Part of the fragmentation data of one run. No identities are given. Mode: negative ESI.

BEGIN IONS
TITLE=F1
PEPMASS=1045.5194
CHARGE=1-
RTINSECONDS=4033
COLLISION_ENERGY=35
1027.2200 100
1000.9050 45
959.3336 33
652.8767 29
1001.7583 26
823.6917 25
982.8940 24
983.7043 22
993.1426 19
529.3761 12
641.8289 11
939.4792 9
999.7638 8
969.6162 8
END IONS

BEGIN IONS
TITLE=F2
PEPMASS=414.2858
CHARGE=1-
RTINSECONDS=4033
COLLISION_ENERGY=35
370.3166 100
END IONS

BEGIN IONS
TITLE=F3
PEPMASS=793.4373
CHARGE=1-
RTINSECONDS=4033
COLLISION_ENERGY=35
465.4146 100
613.3964 72
437.4024 63
523.4768 22
551.4267 21
467.5231 12
479.4458 11
425.4516 9
631.6049 9
595.2324 9
505.3384 8
774.6132 8
546.5488 7
731.6137 6
END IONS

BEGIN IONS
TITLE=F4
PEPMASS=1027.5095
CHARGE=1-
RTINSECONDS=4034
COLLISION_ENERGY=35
983.0398 100
1008.9559 97
1010.0092 46
951.7643 45
868.7522 42
615.5048 40
665.3657 36
1006.5984 32
731.2919 31
884.6475 30
942.4321 29
946.0337 27
926.2061 24
863.7745 24
END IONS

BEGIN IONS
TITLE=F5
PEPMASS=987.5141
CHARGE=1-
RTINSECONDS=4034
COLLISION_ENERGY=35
959.5922 100
971.6123 96
944.5168 78
945.5397 78
952.7625 72
980.8407 57
967.2146 50
970.5795 47
904.6110 44
845.3955 37
664.3516 37
941.5862 31
666.4110 27
639.5559 27
END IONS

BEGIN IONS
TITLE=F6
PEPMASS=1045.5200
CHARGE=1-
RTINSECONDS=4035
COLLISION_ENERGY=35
1027.5156 100
932.6775 46
997.7151 34
889.1279 31
1014.7274 28
1002.9132 24
1015.3662 23
1000.5326 20
945.5233 16
713.5000 15
1023.1949 14
908.7126 13
870.6915 12
527.4681 11
END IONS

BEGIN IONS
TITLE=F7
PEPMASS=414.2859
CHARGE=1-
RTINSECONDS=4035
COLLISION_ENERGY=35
370.3271 100
END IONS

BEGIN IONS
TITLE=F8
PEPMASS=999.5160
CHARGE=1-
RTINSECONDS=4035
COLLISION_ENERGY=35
895.5509 100
957.5409 87
939.5765 58
525.5173 49
981.5591 36
597.4485 33
733.3914 29
795.4232 18
615.4402 17
437.5278 14
777.6207 6
457.4035 6
425.4931 5
751.6117 5
END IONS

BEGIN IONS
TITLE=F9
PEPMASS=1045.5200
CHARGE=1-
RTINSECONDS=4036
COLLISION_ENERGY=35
1028.4180 100
1002.5447 64
946.6714 49
1036.9932 35
1016.5455 30
1024.1372 25
322.7802 20
574.4967 18
440.7305 18
1001.3607 17
570.0400 17
1026.6355 14
708.5679 14
926.7695 14
END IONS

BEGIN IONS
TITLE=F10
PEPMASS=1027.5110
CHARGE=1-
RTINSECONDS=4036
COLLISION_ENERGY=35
942.6390 100
983.6105 84
524.6636 67
1008.9927 61
1009.8480 48
909.2670 42
881.9662 40
982.8442 39
803.1799 32
335.7107 30
657.5150 30
435.0073 28
887.5851 26
687.5021 24
END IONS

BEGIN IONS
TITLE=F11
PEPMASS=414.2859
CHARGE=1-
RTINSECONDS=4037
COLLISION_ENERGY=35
370.2799 100
313.3156 2
END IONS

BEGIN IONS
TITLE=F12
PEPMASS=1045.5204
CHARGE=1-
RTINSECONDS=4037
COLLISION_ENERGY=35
1002.5439 100
1009.9143 49
1028.5166 46
1015.7773 39
878.3699 30
880.8623 27
948.6699 25
1024.6924 21
901.2578 19
750.3311 19
810.4153 17
782.4603 17
999.4025 15
964.5472 14
END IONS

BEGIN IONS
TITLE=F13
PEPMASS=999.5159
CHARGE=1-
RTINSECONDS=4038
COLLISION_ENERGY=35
895.4834 100
957.4979 78
525.4163 60
939.5978 46
981.5870 36
615.5481 31
733.5502 30
597.4834 20
457.5188 17
795.5415 16
980.7520 7
633.6207 6
921.5328 5
913.5310 4
END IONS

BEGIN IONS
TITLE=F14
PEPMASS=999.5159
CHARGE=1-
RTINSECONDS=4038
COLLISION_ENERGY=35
896.4873 100
895.4966 96
957.4252 79
958.4436 74
525.4476 53
526.4095 45
940.5895 44
982.4844 37
939.5450 31
981.5491 26
734.5205 25
597.4065 23
733.5734 23
598.4989 21
END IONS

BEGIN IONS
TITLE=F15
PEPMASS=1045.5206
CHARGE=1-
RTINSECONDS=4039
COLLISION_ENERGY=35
1002.5093 100
1028.4785 63
698.2205 31
687.7881 23
993.3142 20
863.6625 18
1010.2500 17
750.6410 16
932.3202 14
800.9086 14
881.5342 12
631.4517 11
848.3810 11
752.8652 10
END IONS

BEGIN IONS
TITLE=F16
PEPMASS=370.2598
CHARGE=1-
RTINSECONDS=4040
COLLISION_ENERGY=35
352.4037 100
196.2184 19
308.3725 10
240.1418 9
351.2022 6
326.2266 4
128.9809 4
194.0885 3
145.1475 2
324.3881 2
END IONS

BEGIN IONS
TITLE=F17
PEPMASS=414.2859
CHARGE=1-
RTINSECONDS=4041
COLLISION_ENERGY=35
370.3845 100
371.3302 20
313.3989 2
END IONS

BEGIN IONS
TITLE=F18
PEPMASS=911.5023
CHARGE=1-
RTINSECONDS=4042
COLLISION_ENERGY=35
893.4661 100
894.5606 82
615.4763 73
457.5463 39
616.4551 37
703.4030 31
850.4937 28
849.4907 26
525.5056 25
765.4077 20
437.4266 19
704.4712 13
597.4122 12
526.5680 12
END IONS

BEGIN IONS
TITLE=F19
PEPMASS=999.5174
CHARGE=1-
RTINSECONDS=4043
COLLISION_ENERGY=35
958.4840 100
896.5281 99
895.4370 67
940.6643 65
525.5481 64
526.4934 58
957.5100 57
982.4939 41
733.4995 38
981.6208 35
615.5369 29
598.4371 27
734.6412 26
597.4305 25
END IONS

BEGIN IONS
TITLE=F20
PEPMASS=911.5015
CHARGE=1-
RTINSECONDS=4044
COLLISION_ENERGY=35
893.5806 100
615.4727 80
849.4819 44
457.4180 32
525.4789 32
703.4472 26
765.5445 19
437.4774 17
721.5397 10
571.5142 9
553.5496 7
747.4372 5
597.6665 4
409.5026 4
END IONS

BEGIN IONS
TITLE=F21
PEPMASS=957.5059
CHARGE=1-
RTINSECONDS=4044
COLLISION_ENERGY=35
526.5269 100
940.5119 60
525.3571 48
896.4868 39
772.2999 35
928.9636 35
712.4866 28
616.2875 24
913.7598 24
438.4572 23
832.5281 23
464.2311 23
457.2913 21
598.4346 20
END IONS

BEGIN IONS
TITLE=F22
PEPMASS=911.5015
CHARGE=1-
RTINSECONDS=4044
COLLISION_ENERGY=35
893.5098 100
894.5561 83
615.4783 83
850.6075 43
616.5132 40
849.4954 38
457.4360 38
525.5397 36
703.4581 29
704.6238 24
458.4062 21
526.5440 15
766.5343 12
437.4337 12
END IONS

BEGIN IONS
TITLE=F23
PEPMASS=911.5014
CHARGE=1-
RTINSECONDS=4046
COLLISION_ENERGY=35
893.5511 100
615.4784 83
457.5024 35
849.6246 33
525.5291 29
437.4359 22
703.4831 21
597.4932 17
765.5485 15
633.5813 7
747.6053 6
553.5187 6
721.4673 5
571.4558 4
END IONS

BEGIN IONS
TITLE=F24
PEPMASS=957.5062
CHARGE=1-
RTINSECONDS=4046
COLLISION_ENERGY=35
940.5270 100
526.6069 55
914.1059 49
795.9007 44
561.1245 35
597.5149 33
914.7928 31
814.1243 28
616.6147 28
687.6761 28
525.6538 25
603.7153 25
598.5396 23
893.7708 20
END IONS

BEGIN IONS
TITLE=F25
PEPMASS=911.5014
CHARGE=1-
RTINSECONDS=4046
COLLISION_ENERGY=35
893.5071 100
894.5651 88
615.4685 88
457.4457 49
616.5135 49
525.5189 35
849.5864 32
703.4683 30
458.4778 22
850.6396 22
704.5532 21
526.4763 18
438.3423 16
765.5018 15
END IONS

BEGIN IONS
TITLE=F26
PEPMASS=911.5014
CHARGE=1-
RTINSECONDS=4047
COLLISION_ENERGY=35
894.5267 100
616.4918 52
895.4886 44
615.4949 29
850.4742 27
526.4824 26
704.4127 24
617.4680 21
458.4378 20
457.3933 18
766.5899 15
851.5821 12
598.4628 11
438.4896 8
END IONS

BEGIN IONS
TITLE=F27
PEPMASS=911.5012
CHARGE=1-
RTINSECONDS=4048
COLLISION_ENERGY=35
894.4945 100
616.4934 65
895.5287 42
850.5204 37
458.4258 30
526.5067 23
704.4550 21
766.6334 17
615.4086 16
617.5262 14
525.5026 12
457.4723 12
851.5535 12
438.3924 11
END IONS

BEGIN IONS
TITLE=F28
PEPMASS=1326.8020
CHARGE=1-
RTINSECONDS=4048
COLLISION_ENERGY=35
1007.7603 100
1291.5654 82
1308.6531 72
1238.6101 71
1017.0671 70
1036.2805 56
414.0749 55
938.1088 30
1224.7689 21
1265.7968 20
1049.7247 19
974.5988 18
1239.8335 17
1290.2971 15
END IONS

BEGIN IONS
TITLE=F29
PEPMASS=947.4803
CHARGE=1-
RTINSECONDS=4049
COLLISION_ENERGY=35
495.2957 100
928.8266 63
875.9916 48
929.4609 47
567.4073 36
916.8854 32
600.7528 24
588.6786 20
END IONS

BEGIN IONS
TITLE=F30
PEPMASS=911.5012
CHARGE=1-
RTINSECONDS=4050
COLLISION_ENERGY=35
894.4965 100
616.4758 65
895.5576 42
850.5575 39
458.4677 30
615.5439 27
526.4697 25
704.5058 25
617.5338 23
457.3115 20
766.4561 18
438.4915 18
554.5693 12
525.4989 11
END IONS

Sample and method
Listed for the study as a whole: food metagenome, blank sample
Acquired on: LTQ-FT (Thermo Fisher Scientific)
This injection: organism: food metagenome; food: Natto
Dataset: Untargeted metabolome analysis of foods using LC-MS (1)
